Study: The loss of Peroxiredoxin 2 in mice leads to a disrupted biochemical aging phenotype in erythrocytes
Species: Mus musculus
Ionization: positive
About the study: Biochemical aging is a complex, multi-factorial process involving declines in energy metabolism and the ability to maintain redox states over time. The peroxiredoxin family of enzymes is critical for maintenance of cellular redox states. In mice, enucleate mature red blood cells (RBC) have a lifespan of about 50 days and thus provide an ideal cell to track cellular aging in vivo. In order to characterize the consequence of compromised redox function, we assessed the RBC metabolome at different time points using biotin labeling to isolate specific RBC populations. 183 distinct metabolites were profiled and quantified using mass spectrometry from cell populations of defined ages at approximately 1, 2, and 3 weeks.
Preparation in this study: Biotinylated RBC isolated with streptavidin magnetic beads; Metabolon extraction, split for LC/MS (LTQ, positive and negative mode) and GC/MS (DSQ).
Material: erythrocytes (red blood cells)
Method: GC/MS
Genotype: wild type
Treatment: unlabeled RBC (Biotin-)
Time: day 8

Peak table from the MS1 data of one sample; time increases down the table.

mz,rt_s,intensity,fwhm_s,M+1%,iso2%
283.1,875,2.0e5,3,-,-
429.4,876,7.7e4,2,-,-
221.4,876,1.2e5,2,-,-
326.1,876,8.8e4,3,-,-
115.0,876,8.8e4,1,-,-
428.6,876,7.2e4,1,-,-
119.1,877,8.4e4,2,-,-
71.7,877,7.2e4,4,-,-
268.1,877,6.3e4,4,-,-
325.7,877,7.1e4,1,-,-
401.1,877,6.2e4,2,-,-
325.0,878,1.6e5,4,-,-
265.3,878,6.7e4,1,-,-
253.3,878,6.6e4,3,-,-
428.8,878,9.0e4,1,-,-
145.1,879,7.1e4,2,-,-
103.0,879,1.1e5,1,-,-
429.1,879,1.5e5,2,-,-
135.1,879,8.6e4,6,-,-
96.9,879,6.7e4,3,-,-
431.2,880,1.1e5,1,17,-
204.0,880,7.2e4,4,-,-
325.2,880,1.2e5,2,-,-
340.2,880,9.0e4,4,-,-
279.3,880,7.7e4,2,-,-
72.0,880,1.7e5,1,-,-
269.1,881,6.2e4,1,-,-
327.4,881,6.6e4,2,-,-
416.0,881,6.3e4,1,-,-
204.6,882,1.0e5,4,-,-
357.2,883,1.2e5,2,-,-
414.5,883,6.4e4,2,-,-
415.3,883,6.2e4,2,-,-
178.3,883,2.9e5,2,-,-
343.2,883,2.4e5,2,-,-
464.5,883,2.4e5,2,-,-
371.0,883,1.3e5,1,-,-
465.4,883,1.3e5,2,-,-
344.3,883,1.0e5,2,-,-
303.3,883,9.3e4,2,-,-
62.1,883,9.0e4,2,-,-
462.6,883,6.6e4,1,-,-
98.2,883,2.8e5,2,-,-
357.9,883,2.5e5,2,-,-
154.2,883,2.4e5,2,-,-
178.1,883,2.4e5,3,-,-
234.3,883,2.1e5,2,-,-
86.1,883,2.0e5,2,-,-
114.1,883,1.6e5,2,-,-
140.1,883,1.5e5,2,-,-
448.4,883,1.5e5,1,-,-
371.6,883,1.3e5,2,-,-
100.1,883,1.0e5,2,-,-
268.3,883,8.0e4,3,-,-
345.5,883,6.7e4,2,-,-
297.3,883,6.6e4,1,-,-
192.2,883,2.5e5,3,-,-
232.2,883,2.5e5,1,-,-
339.2,883,1.8e5,2,-,-
153.9,883,1.7e5,3,-,-
442.9,883,1.2e5,2,-,-
346.1,883,8.9e4,2,-,-
243.5,883,8.5e4,2,-,-
298.2,883,7.2e4,2,-,-
290.5,883,7.2e4,2,-,-
317.4,883,6.7e4,2,-,-
88.1,883,6.5e4,2,-,-
237.2,883,6.3e4,2,-,-
184.2,884,2.9e5,2,-,-
313.3,884,2.9e5,1,-,-
190.2,884,2.8e5,3,-,-
299.1,884,2.6e5,2,-,-
302.3,884,2.5e5,2,-,-
314.4,884,2.4e5,2,-,-
235.2,884,1.9e5,2,27,-
253.2,884,1.9e5,1,-,-
180.2,884,1.8e5,2,-,-
244.3,884,1.7e5,1,-,-
456.4,884,1.5e5,1,-,-
300.4,884,1.5e5,2,-,-
210.1,884,1.4e5,2,-,-
271.1,884,1.4e5,1,-,-
297.6,884,1.4e5,1,-,-
349.0,884,1.3e5,1,-,-
230.2,884,1.3e5,1,-,-
284.3,884,1.3e5,2,-,-
258.2,884,1.3e5,2,-,-
60.1,884,1.2e5,2,-,-
288.4,884,1.1e5,2,-,-
323.0,884,1.1e5,1,-,-
289.4,884,1.1e5,2,-,-
454.8,884,1.1e5,2,-,-
286.8,884,1.0e5,1,-,-
315.3,884,1.0e5,2,-,-
345.1,884,1.0e5,2,-,-
364.1,884,1.0e5,1,-,-
238.4,884,8.9e4,1,-,-
252.1,884,8.9e4,3,-,-
323.7,884,8.0e4,2,-,-
285.1,884,7.4e4,2,-,-
